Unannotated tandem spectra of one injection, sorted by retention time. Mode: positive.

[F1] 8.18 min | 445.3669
[55.0548 55]
[57.0705 86]
[69.0704 170]
[71.0860 52]
[81.0703 131]
[83.0859 131]
[93.0701 48]
[95.0857 147]
[97.1015 83]
[107.0856 66]
[109.1012 114]
[121.1010 64]
[123.1169 67]
[135.1166 49]
[149.0956 70]
[164.0830 183]
[165.0907 999]
[166.0942 60]
[191.1063 40]
[203.1064 53]
[205.1222 116]
[428.3644 65]

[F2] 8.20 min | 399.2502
[67.0547 263]
[69.0703 390]
[81.0702 594]
[93.0701 462]
[95.0857 999]
[105.0700 308]
[107.0856 533]
[109.1012 870]
[111.1170 239]
[119.0854 275]
[121.1012 472]
[123.1166 334]
[133.1009 267]
[135.1164 437]
[147.1164 274]
[149.1322 366]
[159.1164 236]
[161.1321 253]
[163.1117 292]
[163.1479 296]
[181.1221 779]
[296.2933 294]

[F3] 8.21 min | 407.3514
[57.0705 646]
[69.0703 737]
[71.0860 582]
[81.0702 803]
[83.0859 537]
[93.0700 358]
[95.0857 999]
[97.1013 395]
[107.0856 741]
[109.1012 779]
[119.0854 316]
[121.1011 502]
[123.0439 551]
[123.1168 499]
[125.0596 348]
[133.1009 540]
[135.1165 474]
[137.0593 329]
[147.1163 457]
[149.1322 365]
[161.1320 316]
[179.1063 677]

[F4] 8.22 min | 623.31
[434.2415 32]
[448.2185 24]
[460.2206 58]
[461.2283 131]
[462.2350 173]
[463.2391 40]
[474.2371 51]
[475.2424 22]
[488.2523 34]
[506.2196 30]
[516.2454 20]
[534.2542 135]
[535.2561 39]
[548.2737 21]
[561.2873 66]
[562.2887 999]
[563.2914 342]
[564.2948 25]
[576.2665 29]
[594.2757 99]
[595.2783 36]
[623.3124 160]

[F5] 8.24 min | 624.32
[435.2441 21]
[460.2221 25]
[461.2269 82]
[462.2330 137]
[463.2385 139]
[464.2431 24]
[475.2409 41]
[489.2567 29]
[507.2218 28]
[534.2542 30]
[535.2573 134]
[536.2617 22]
[561.2863 46]
[562.2892 135]
[563.2916 999]
[564.2945 241]
[577.2697 30]
[591.2875 21]
[594.2731 23]
[595.2796 98]
[596.2793 23]
[624.3152 124]

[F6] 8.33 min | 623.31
[434.2427 31]
[460.2205 44]
[461.2292 112]
[462.2357 161]
[463.2392 40]
[474.2368 41]
[488.2530 29]
[533.2515 21]
[534.2527 97]
[535.2559 33]
[548.2734 24]
[561.2867 68]
[562.2888 999]
[563.2917 369]
[564.2965 27]
[576.2673 22]
[594.2765 39]
[623.3120 64]

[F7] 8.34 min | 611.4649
[67.0548 353]
[69.0704 164]
[79.0547 233]
[81.0703 463]
[93.0702 334]
[95.0858 442]
[105.0702 207]
[107.0857 289]
[109.1013 245]
[119.0856 282]
[121.1013 276]
[131.0854 191]
[133.1011 248]
[135.1167 189]
[145.1010 240]
[147.1167 244]
[159.1166 246]
[161.1321 154]
[171.1166 162]
[173.1322 171]
[311.2940 999]
[312.2974 327]

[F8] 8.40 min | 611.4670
[67.0548 736]
[69.0705 502]
[79.0547 491]
[81.0704 999]
[93.0702 687]
[95.0859 924]
[105.0702 411]
[107.0858 545]
[109.1014 546]
[119.0856 519]
[121.1013 567]
[131.0855 389]
[133.1013 587]
[135.1170 408]
[145.1012 483]
[147.1167 482]
[159.1168 488]
[161.1325 335]
[171.1168 365]
[173.1324 349]
[185.1323 316]
[311.2943 712]

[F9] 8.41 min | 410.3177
[67.0548 56]
[69.0704 169]
[81.0704 378]
[93.0703 121]
[95.0859 245]
[107.0859 157]
[109.1014 185]
[121.1013 143]
[123.1170 101]
[133.1012 65]
[135.1167 110]
[147.1167 62]
[149.1326 73]
[150.0675 224]
[151.0753 999]
[152.0803 71]
[165.0907 62]
[177.0912 70]
[189.0908 226]
[191.1066 309]
[203.1065 110]
[206.1298 67]

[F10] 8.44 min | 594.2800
[311.2941 31]
[420.2298 54]
[421.2365 82]
[422.2423 21]
[449.2733 20]
[452.2177 22]
[475.2518 36]
[476.2550 32]
[488.2194 49]
[492.2172 21]
[503.2440 999]
[504.2471 601]
[505.2459 47]
[521.2881 39]
[522.2994 27]
[549.2860 299]
[550.2892 201]
[565.2828 47]
[566.2843 34]
[594.2803 26]

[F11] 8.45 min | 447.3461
[55.0548 344]
[57.0705 838]
[69.0704 867]
[71.0860 736]
[81.0702 916]
[83.0858 642]
[85.1015 358]
[93.0700 339]
[95.0857 878]
[97.1014 480]
[107.0856 420]
[109.1013 555]
[113.0233 512]
[121.1010 288]
[123.0439 999]
[123.1168 260]
[137.0594 270]
[145.1008 245]
[159.0801 274]
[173.0958 341]
[181.0491 380]
[191.1063 353]

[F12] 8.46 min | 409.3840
[69.0705 224]
[81.0704 572]
[95.0859 999]
[107.0858 276]
[109.1014 683]
[119.0858 172]
[121.1014 321]
[123.1170 415]
[133.1013 161]
[135.1169 298]
[137.1325 499]
[147.1168 217]
[149.1325 284]
[151.0753 187]
[161.1325 190]
[163.1478 204]
[189.1641 168]
[191.1796 158]
[203.1795 177]
[229.1947 240]
[257.2261 145]
[409.3848 144]

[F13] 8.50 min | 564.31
[63.9490 53]
[433.1958 66]
[434.2032 27]
[434.2532 76]
[435.2543 418]
[436.2574 184]
[447.2157 196]
[448.2141 92]
[461.2323 110]
[462.2362 85]
[463.2428 19]
[489.2681 34]
[490.2682 24]
[507.2779 111]
[508.2790 66]
[517.2612 92]
[518.2633 53]
[534.2635 90]
[535.2733 320]
[535.2980 297]
[536.3011 209]
[564.3052 999]

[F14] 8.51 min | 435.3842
[57.0706 417]
[69.0705 418]
[71.0861 340]
[81.0704 208]
[83.0860 377]
[85.1017 216]
[95.0858 287]
[97.0650 181]
[97.1015 253]
[109.1015 187]
[121.1012 236]
[123.0803 173]
[125.0598 999]
[137.0960 180]
[151.0754 454]
[165.0910 193]
[165.1274 193]
[169.0861 194]
[179.1068 182]
[347.2939 377]
[389.3777 286]
[417.3731 390]

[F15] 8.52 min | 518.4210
[69.0704 141]
[81.0703 282]
[93.0703 124]
[95.0859 999]
[107.0859 290]
[109.1015 779]
[111.1172 152]
[119.0857 122]
[121.1014 704]
[123.1169 350]
[135.1169 334]
[137.1325 158]
[147.1171 160]
[149.1325 329]
[161.1323 186]
[163.1481 246]
[175.1480 250]
[177.1635 201]
[189.1637 269]
[191.1795 264]
[205.1949 670]
[245.2263 298]

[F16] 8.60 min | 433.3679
[57.0706 158]
[69.0341 42]
[69.0705 80]
[71.0861 148]
[83.0861 49]
[85.0653 51]
[85.1017 89]
[95.0495 42]
[95.0860 49]
[107.0494 91]
[113.0599 515]
[121.0649 51]
[123.0805 145]
[125.0598 999]
[139.0753 167]
[149.0598 48]
[153.0909 43]
[167.0702 367]
[181.0860 49]
[195.1016 66]
[209.1172 68]
[223.1332 65]

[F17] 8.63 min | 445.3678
[55.0550 150]
[57.0706 614]
[69.0705 503]
[71.0861 430]
[81.0704 335]
[83.0860 353]
[85.1016 234]
[95.0859 422]
[97.1015 252]
[107.0858 164]
[109.0651 150]
[109.1015 330]
[121.1014 157]
[123.1168 198]
[137.0597 999]
[139.0756 216]
[149.1325 158]
[151.0754 342]
[165.0910 311]
[193.1227 197]
[399.3621 190]
[417.3719 324]

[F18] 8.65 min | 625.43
[81.0704 558]
[93.0703 579]
[95.0859 495]
[105.0702 600]
[107.0858 659]
[109.1015 479]
[119.0857 996]
[121.1014 964]
[131.0857 425]
[133.1013 725]
[135.1169 378]
[143.0855 341]
[145.1012 999]
[147.1168 346]
[157.1012 638]
[159.0804 340]
[159.1169 522]
[169.1013 354]
[171.1168 407]
[173.1326 457]
[197.1326 434]
[209.1325 338]

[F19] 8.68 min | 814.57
[435.2523 30]
[447.2159 44]
[461.2332 77]
[462.2368 52]
[507.2767 95]
[508.2790 42]
[534.2618 225]
[535.2692 999]
[536.2728 477]
[537.2762 47]

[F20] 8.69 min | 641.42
[71.0861 249]
[81.0703 306]
[89.0601 548]
[93.0702 491]
[95.0860 283]
[105.0700 298]
[107.0860 390]
[109.1014 322]
[119.0857 531]
[121.1013 999]
[131.0858 304]
[133.1011 306]
[135.1170 230]
[145.1010 456]
[149.0959 368]
[157.1009 419]
[159.0805 418]
[159.1166 263]
[167.1065 573]
[171.1158 207]
[173.1323 265]
[233.1538 397]

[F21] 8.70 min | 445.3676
[55.0549 290]
[57.0706 632]
[69.0704 798]
[71.0860 405]
[81.0703 556]
[83.0860 660]
[85.1016 248]
[93.0703 258]
[95.0858 554]
[97.1015 459]
[107.0858 291]
[109.1014 331]
[111.1170 250]
[121.1013 228]
[123.1169 167]
[135.1171 195]
[137.0597 174]
[139.0752 999]
[149.1325 199]
[163.1481 163]
[165.0545 220]
[165.0909 470]

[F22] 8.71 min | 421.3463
[69.0704 101]
[81.0704 119]
[89.0602 136]
[95.0859 274]
[107.0859 160]
[109.1014 177]
[119.0857 121]
[121.1012 234]
[133.1012 117]
[135.1167 98]
[147.1166 107]
[149.0957 80]
[159.1169 174]
[161.1324 105]
[171.1170 83]
[173.1324 647]
[174.1386 85]
[175.1480 346]
[191.1794 102]
[199.1478 108]
[217.1587 999]
[218.1622 116]

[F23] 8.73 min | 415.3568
[57.0705 137]
[69.0704 45]
[71.0860 120]
[81.0704 32]
[83.0859 33]
[85.1016 57]
[95.0858 48]
[97.1014 22]
[109.1014 30]
[135.0803 53]
[149.0959 58]
[151.0751 999]
[152.0786 51]
[163.0752 67]
[165.0909 31]
[177.0907 218]
[191.1065 121]
[205.1217 35]

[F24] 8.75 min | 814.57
[81.0704 28]
[93.0702 22]
[95.0859 29]
[107.0859 26]
[151.0755 26]
[189.0911 21]
[435.2538 29]
[447.2189 44]
[448.2212 23]
[461.2318 85]
[462.2381 58]
[507.2779 81]
[508.2798 45]
[534.2630 241]
[535.2704 999]
[536.2736 463]
[537.2758 38]

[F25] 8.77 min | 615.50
[55.0549 319]
[63.8839 466]
[67.0548 590]
[69.0705 636]
[79.0547 370]
[81.0703 987]
[83.0860 538]
[89.0601 730]
[93.0702 625]
[95.0859 999]
[105.0701 355]
[107.0859 559]
[109.1014 607]
[119.0855 543]
[121.1012 692]
[133.1013 517]
[135.1168 434]
[145.1012 421]
[147.1169 343]
[149.1322 338]
[161.1322 425]
[175.1480 340]

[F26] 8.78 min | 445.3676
[57.0705 475]
[69.0705 399]
[71.0860 335]
[81.0703 245]
[83.0859 298]
[85.1015 172]
[93.0705 180]
[95.0858 315]
[97.1015 269]
[107.0858 173]
[109.1014 182]
[121.1013 136]
[125.0594 196]
[135.0801 167]
[137.0596 999]
[139.0752 264]
[151.0751 327]
[161.0959 135]
[165.0909 222]
[177.0905 179]
[179.0702 938]
[417.3726 239]

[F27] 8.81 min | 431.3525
[55.0548 91]
[57.0705 401]
[69.0704 223]
[71.0861 276]
[81.0704 151]
[83.0859 215]
[85.1014 151]
[95.0861 154]
[97.1016 107]
[109.1012 148]
[137.0597 80]
[151.0752 327]
[165.0548 172]
[165.0908 245]
[166.0940 82]
[167.0701 999]
[177.0908 84]
[189.0911 121]
[193.0856 148]
[203.1061 90]
[207.1014 107]
[311.2949 110]

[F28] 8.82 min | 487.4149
[57.0705 183]
[69.0705 466]
[81.0704 809]
[83.0860 306]
[93.0702 310]
[95.0859 999]
[97.1019 215]
[105.0703 175]
[107.0858 468]
[109.1015 891]
[119.0857 238]
[121.1014 550]
[123.1169 483]
[133.1013 221]
[135.1168 588]
[137.1326 411]
[147.1167 329]
[149.1324 464]
[161.1324 238]
[163.1481 322]
[175.1482 246]
[189.1634 177]

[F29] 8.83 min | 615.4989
[55.0549 325]
[63.8848 389]
[67.0548 625]
[69.0704 535]
[81.0703 999]
[83.0859 435]
[89.0601 510]
[93.0701 611]
[95.0857 803]
[105.0699 319]
[107.0858 531]
[109.1013 492]
[119.0855 528]
[121.1012 609]
[131.0853 276]
[133.1010 363]
[135.1166 436]
[145.1010 311]
[147.1166 317]
[149.1324 270]
[159.1165 270]
[161.1322 355]

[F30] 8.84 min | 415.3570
[57.0706 171]
[69.0704 59]
[71.0861 121]
[81.0703 66]
[83.0860 48]
[85.1014 74]
[95.0859 81]
[97.1015 32]
[109.1014 51]
[121.1012 28]
[135.0806 58]
[149.0959 103]
[150.0674 112]
[151.0753 999]
[152.0793 38]
[159.1172 31]
[161.0965 47]
[163.0750 72]
[173.0963 29]
[177.0909 191]
[191.1067 200]
[205.1221 64]

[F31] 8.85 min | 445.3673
[55.0548 173]
[57.0705 389]
[69.0704 478]
[71.0860 266]
[81.0703 251]
[83.0859 339]
[85.1017 133]
[95.0858 218]
[97.1013 213]
[107.0858 143]
[109.1012 195]
[111.1169 127]
[121.1012 119]
[137.0595 257]
[139.0751 459]
[149.0960 126]
[151.0752 163]
[165.0543 209]
[165.0909 171]
[177.0907 999]
[179.0701 242]
[403.3581 126]

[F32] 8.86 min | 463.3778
[57.0705 411]
[69.0704 398]
[71.0860 273]
[81.0703 147]
[83.0860 356]
[85.1016 193]
[95.0858 152]
[97.1014 235]
[109.1013 134]
[125.0595 139]
[137.0596 275]
[139.0752 495]
[149.0958 134]
[151.0751 179]
[165.0544 201]
[177.0908 999]
[179.0700 251]
[193.0858 149]
[399.3621 146]
[403.3570 186]
[417.3727 157]
[445.3665 350]

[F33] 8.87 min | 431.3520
[55.0549 118]
[57.0705 377]
[69.0704 398]
[71.0860 285]
[81.0703 79]
[83.0859 290]
[85.1015 140]
[95.0858 91]
[97.1014 177]
[109.1013 63]
[111.1169 96]
[151.0750 123]
[165.0546 62]
[165.0907 139]
[167.0700 999]
[168.0730 54]
[175.0750 53]
[177.0907 84]
[179.0698 87]
[189.0904 84]
[193.0856 74]
[207.1015 64]

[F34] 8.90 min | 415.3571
[57.0706 136]
[64.0854 47]
[69.0705 50]
[71.0861 109]
[81.0704 43]
[83.0859 38]
[85.1016 72]
[95.0859 51]
[97.1015 29]
[109.1014 35]
[135.0807 38]
[149.0961 94]
[150.0675 225]
[151.0753 999]
[152.0783 78]
[161.0957 29]
[163.0753 72]
[165.0911 35]
[177.0909 170]
[187.1114 40]
[191.1066 230]
[205.1219 47]

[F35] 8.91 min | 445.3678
[55.0549 184]
[57.0706 505]
[69.0705 769]
[71.0861 370]
[81.0704 477]
[83.0860 576]
[85.1016 179]
[93.0703 232]
[95.0860 441]
[97.1015 450]
[107.0858 282]
[109.1014 263]
[111.0806 138]
[111.1170 215]
[121.1014 201]
[123.1169 136]
[135.1168 168]
[139.0753 999]
[149.1326 181]
[163.1478 142]
[165.0546 216]
[165.0909 228]

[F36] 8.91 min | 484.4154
[64.0775 302]
[67.0548 191]
[69.0705 711]
[79.0547 152]
[81.0704 999]
[89.0602 132]
[93.0703 502]
[95.0859 562]
[105.0701 233]
[107.0859 458]
[108.0810 143]
[109.1014 367]
[110.0967 674]
[119.0857 258]
[121.1012 349]
[123.1171 158]
[133.1016 221]
[135.1168 275]
[161.1323 158]
[178.1589 144]
[452.3920 166]
[466.4017 130]

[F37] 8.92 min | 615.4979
[55.0551 351]
[67.0549 620]
[69.0705 828]
[79.0547 386]
[81.0704 957]
[83.0861 577]
[89.0601 543]
[93.0703 637]
[95.0860 999]
[97.1016 341]
[105.0703 399]
[107.0859 684]
[109.1015 619]
[119.0858 660]
[121.1013 699]
[133.1013 651]
[135.1169 633]
[147.1169 704]
[149.1328 358]
[159.1168 382]
[161.1325 466]
[259.2055 601]

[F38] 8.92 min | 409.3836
[63.8929 402]
[69.0705 705]
[81.0704 974]
[83.0861 319]
[93.0701 270]
[95.0860 999]
[107.0858 636]
[109.1015 999]
[119.0855 244]
[121.1012 490]
[123.1171 604]
[133.1010 307]
[135.1167 405]
[137.1323 290]
[147.1168 306]
[149.1325 318]
[159.1171 248]
[161.1325 404]
[163.1483 279]
[173.1322 213]
[187.1486 204]
[189.1638 212]

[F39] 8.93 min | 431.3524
[55.0550 90]
[57.0706 365]
[69.0705 326]
[71.0862 302]
[81.0705 97]
[83.0861 261]
[85.1017 166]
[95.0859 124]
[97.1016 152]
[109.1012 65]
[111.1171 88]
[151.0755 258]
[165.0551 79]
[165.0910 232]
[166.0947 80]
[167.0703 999]
[177.0909 96]
[179.0700 74]
[189.0910 100]
[193.0860 85]
[203.1067 78]
[207.1018 107]

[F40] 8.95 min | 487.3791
[55.0550 125]
[57.0706 364]
[69.0705 406]
[71.0862 218]
[81.0704 234]
[83.0861 294]
[95.0859 239]
[97.1016 198]
[107.0858 120]
[109.1016 177]
[135.0805 180]
[149.0959 143]
[163.0755 172]
[165.0911 999]
[171.1173 145]
[175.0753 172]
[175.1119 155]
[177.0911 150]
[189.0912 132]
[191.1063 125]
[203.1067 213]
[205.1224 130]

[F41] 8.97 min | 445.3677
[55.0548 250]
[57.0705 520]
[67.0547 187]
[69.0703 817]
[71.0860 425]
[81.0702 578]
[83.0858 682]
[85.1012 245]
[93.0699 220]
[95.0857 520]
[97.1013 441]
[107.0856 333]
[109.1012 423]
[111.1165 246]
[121.1012 256]
[137.0593 191]
[139.0750 999]
[149.1319 181]
[151.0750 244]
[165.0537 214]
[165.0905 443]
[177.0903 200]

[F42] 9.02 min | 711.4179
[81.0695 98]
[93.0691 89]
[95.0848 76]
[105.0689 127]
[107.0846 90]
[109.1001 72]
[119.0842 113]
[121.0999 306]
[131.0841 72]
[133.0997 94]
[135.1155 49]
[143.0837 47]
[145.0995 133]
[149.0943 999]
[157.0994 86]
[159.0783 47]
[159.1149 55]
[173.1304 54]
[195.1145 54]
[215.1405 440]
[255.1726 79]
[281.1860 98]

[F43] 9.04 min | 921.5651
[311.2910 45]
[493.2176 78]
[509.2113 83]
[519.2343 187]
[533.2132 83]
[537.2450 279]
[538.2499 71]
[547.2275 51]
[549.2447 253]
[550.2475 47]
[555.2588 121]
[565.2394 999]
[566.2424 195]
[575.2235 67]
[582.2415 81]
[583.2496 302]
[584.2551 84]
[593.2341 549]
[594.2377 108]
[625.2600 415]
[626.2621 80]
[643.2697 170]

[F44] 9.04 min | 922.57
[509.2150 98]
[519.2361 225]
[520.2343 72]
[533.2163 96]
[537.2472 313]
[538.2512 167]
[549.2470 254]
[550.2499 139]
[555.2612 131]
[556.2624 71]
[565.2418 999]
[566.2450 479]
[575.2264 76]
[582.2454 74]
[583.2514 287]
[584.2565 177]
[593.2361 530]
[594.2394 279]
[625.2626 346]
[626.2654 214]
[643.2739 147]
[644.2765 87]

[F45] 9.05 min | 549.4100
[81.0702 430]
[91.0546 222]
[93.0702 662]
[95.0857 386]
[105.0700 650]
[107.0855 706]
[109.1012 355]
[119.0854 999]
[121.1011 932]
[131.0854 462]
[133.1009 563]
[135.1167 225]
[143.0855 229]
[145.1009 726]
[147.1166 259]
[157.1008 386]
[159.1165 354]
[171.1160 262]
[173.1323 242]
[185.1320 214]
[197.1319 225]
[311.2938 230]

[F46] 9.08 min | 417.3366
[55.0549 46]
[57.0706 241]
[69.0705 114]
[71.0861 195]
[81.0704 55]
[83.0860 98]
[85.1017 104]
[95.0859 48]
[97.1015 59]
[137.0597 185]
[151.0754 119]
[153.0546 999]
[154.0578 41]
[163.0754 43]
[165.0547 57]
[165.0908 34]
[167.0701 63]
[175.0754 68]
[179.0702 141]
[189.0909 55]
[193.0859 178]
[207.1015 50]

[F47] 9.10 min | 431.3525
[57.0706 352]
[69.0705 113]
[71.0862 279]
[81.0704 83]
[83.0862 81]
[85.1017 138]
[95.0860 95]
[97.1017 63]
[109.1013 64]
[137.0598 64]
[151.0754 327]
[165.0548 145]
[165.0911 294]
[166.0944 80]
[167.0703 999]
[177.0910 75]
[179.0702 83]
[179.1069 59]
[189.0911 112]
[193.0861 157]
[203.1069 72]
[207.1017 152]

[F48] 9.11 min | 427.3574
[55.0550 71]
[57.0706 81]
[64.0419 31]
[69.0705 319]
[71.0861 38]
[81.0704 83]
[83.0861 144]
[95.0860 79]
[97.1016 82]
[109.1015 60]
[123.1171 32]
[149.0960 85]
[163.1116 62]
[164.0832 49]
[165.0911 999]
[166.0943 51]
[175.1116 40]
[177.0910 89]
[189.0912 32]
[191.1067 86]
[203.1065 86]
[205.1224 112]

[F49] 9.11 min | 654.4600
[81.0704 382]
[93.0703 366]
[95.0859 288]
[105.0702 524]
[107.0858 548]
[109.1014 380]
[119.0857 947]
[121.1013 551]
[131.0856 432]
[133.1013 691]
[135.1169 344]
[143.0855 330]
[145.1012 999]
[146.1042 369]
[157.1012 528]
[159.1170 476]
[171.1169 388]
[173.1326 507]
[183.1167 304]
[197.1326 420]
[209.1325 335]
[210.1361 298]

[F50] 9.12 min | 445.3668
[55.0549 294]
[57.0706 554]
[69.0705 834]
[71.0861 457]
[81.0703 553]
[83.0860 634]
[85.1016 221]
[93.0701 202]
[95.0859 565]
[97.1015 509]
[107.0858 313]
[109.1014 431]
[111.1171 290]
[121.1013 249]
[123.1168 197]
[135.1168 223]
[137.0597 253]
[139.0753 999]
[149.1325 245]
[165.0546 253]
[165.0909 331]
[178.0858 252]

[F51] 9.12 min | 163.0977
[54.0345 878]
[80.0372 55]
[81.0452 615]
[82.0530 31]
[95.0607 110]
[97.0764 60]
[107.0857 80]
[113.9638 34]
[121.0642 96]
[121.0760 33]
[121.1014 31]
[122.0714 999]
[123.0790 40]
[135.0811 58]
[135.1043 50]
[135.1165 34]
[136.0869 572]
[140.0818 46]
[149.1201 40]
[163.0977 968]

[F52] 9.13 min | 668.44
[81.0704 388]
[93.0702 475]
[95.0860 336]
[105.0701 579]
[107.0858 523]
[109.1013 409]
[119.0856 999]
[121.1013 736]
[131.0855 440]
[133.1012 807]
[135.1169 439]
[143.0854 300]
[145.1011 987]
[149.0960 420]
[157.1010 535]
[159.1166 492]
[169.1012 266]
[171.1166 405]
[173.1323 449]
[175.1478 263]
[197.1323 307]
[209.1321 304]

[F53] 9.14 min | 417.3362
[55.0549 43]
[57.0706 277]
[69.0704 115]
[71.0861 217]
[81.0704 55]
[83.0859 89]
[85.1016 112]
[95.0859 56]
[97.1016 63]
[111.1172 35]
[137.0596 190]
[151.0753 115]
[153.0545 999]
[154.0574 36]
[161.0594 43]
[163.0753 40]
[167.0703 57]
[175.0755 68]
[179.0701 127]
[189.0911 54]
[193.0858 177]
[207.1014 56]

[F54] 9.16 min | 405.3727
[57.0706 466]
[69.0705 310]
[71.0861 374]
[83.0859 300]
[85.1016 179]
[97.1014 256]
[111.1171 164]
[121.1015 145]
[125.0597 162]
[139.0753 999]
[151.1115 300]
[153.0907 235]
[167.1064 464]
[181.1221 784]
[195.1378 671]
[209.1533 517]
[223.1692 347]
[237.1842 181]
[251.2008 175]
[265.2161 172]
[279.2313 213]
[405.3729 534]

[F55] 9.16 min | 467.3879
[69.0704 366]
[81.0703 572]
[93.0702 244]
[95.0857 929]
[107.0857 568]
[109.1014 999]
[119.0855 479]
[121.1013 611]
[123.1168 488]
[133.1011 269]
[135.1165 644]
[147.1167 375]
[149.1326 273]
[159.1168 240]
[161.1325 427]
[163.1476 190]
[175.1481 245]
[189.1633 635]
[191.1792 491]
[201.1637 242]
[203.1786 429]
[215.1789 281]

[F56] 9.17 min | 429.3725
[55.0549 27]
[57.0706 193]
[64.0474 63]
[69.0706 48]
[71.0862 159]
[81.0703 62]
[83.0861 44]
[85.1017 76]
[95.0858 65]
[109.1014 47]
[149.0962 119]
[163.1117 168]
[165.0910 999]
[166.0940 74]
[175.1116 61]
[177.0909 129]
[177.1264 27]
[187.1117 34]
[191.1068 161]
[201.1279 35]
[205.1222 138]
[219.1386 54]

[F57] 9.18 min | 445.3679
[55.0549 239]
[57.0706 631]
[69.0705 859]
[71.0861 440]
[81.0704 586]
[83.0860 681]
[85.1016 244]
[93.0703 209]
[95.0859 468]
[97.1016 469]
[107.0858 290]
[109.1016 312]
[111.1171 239]
[121.1013 201]
[135.1170 166]
[139.0754 999]
[149.1324 159]
[151.0755 330]
[165.0547 176]
[165.0909 489]
[177.0914 169]
[203.1067 290]

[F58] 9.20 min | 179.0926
[56.0138 221]
[68.0498 50]
[95.0607 284]
[96.0558 39]
[97.0400 150]
[97.0763 42]
[105.0700 23]
[109.0759 22]
[110.0715 87]
[120.0558 54]
[136.0869 99]
[137.0821 999]
[137.1071 48]
[138.1026 66]
[161.0821 50]
[161.1329 21]
[162.1026 43]
[179.0916 113]

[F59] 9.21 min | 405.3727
[57.0706 263]
[67.0548 73]
[71.0861 245]
[85.1016 152]
[93.0703 539]
[95.0859 430]
[107.0859 52]
[111.0807 423]
[127.0754 102]
[139.0753 999]
[153.0910 506]
[157.0858 60]
[167.1066 335]
[181.1222 327]
[195.1380 258]
[209.1535 188]
[223.1695 114]
[237.1852 75]
[251.2003 82]
[265.2163 71]
[279.2321 90]
[405.3728 394]

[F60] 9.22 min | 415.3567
[57.0705 187]
[69.0704 56]
[71.0860 140]
[81.0704 70]
[83.0859 40]
[85.1015 78]
[95.0859 68]
[109.1015 47]
[135.0798 70]
[149.0959 134]
[150.0672 93]
[151.0752 999]
[152.0787 48]
[161.0960 56]
[163.0750 71]
[173.0963 40]
[177.0907 199]
[187.1118 38]
[189.0908 235]
[190.0944 46]
[191.1066 188]
[205.1217 73]

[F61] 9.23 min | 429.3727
[57.0705 197]
[69.0704 60]
[71.0860 139]
[81.0703 61]
[83.0860 45]
[85.1015 80]
[95.0858 68]
[97.1013 30]
[109.1013 45]
[137.0963 29]
[149.0959 113]
[163.1115 154]
[164.0831 45]
[165.0908 999]
[166.0942 64]
[175.1115 56]
[177.0909 140]
[187.1120 33]
[191.1062 138]
[201.1269 32]
[205.1221 137]
[219.1376 56]

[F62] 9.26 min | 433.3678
[55.0549 156]
[57.0706 435]
[69.0705 618]
[71.0861 399]
[81.0703 65]
[83.0860 458]
[85.1016 180]
[93.0706 28]
[95.0857 68]
[97.1015 433]
[111.1171 287]
[125.0597 22]
[125.1322 33]
[137.0598 23]
[139.0749 105]
[151.0753 259]
[155.0702 70]
[165.0912 23]
[167.0701 999]
[168.0733 144]
[177.0906 36]

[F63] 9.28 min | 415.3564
[55.0549 23]
[57.0706 171]
[69.0705 56]
[71.0861 120]
[81.0704 35]
[83.0861 45]
[85.1016 77]
[95.0859 41]
[97.1014 29]
[123.0806 22]
[135.0804 48]
[149.0961 130]
[150.0674 48]
[151.0753 999]
[152.0788 43]
[161.0959 40]
[163.0752 73]
[173.0960 27]
[177.0909 201]
[187.1119 34]
[191.1066 157]
[205.1222 50]

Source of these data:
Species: Euphorbiaceae
MS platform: Q-Exactive Plus
Preparation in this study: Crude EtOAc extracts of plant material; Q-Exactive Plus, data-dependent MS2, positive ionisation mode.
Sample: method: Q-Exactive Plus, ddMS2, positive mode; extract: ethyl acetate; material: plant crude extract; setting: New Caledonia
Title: New Caledonian Euphorbiaceae part1
Tags: euphorbiaceae, new-caledonia
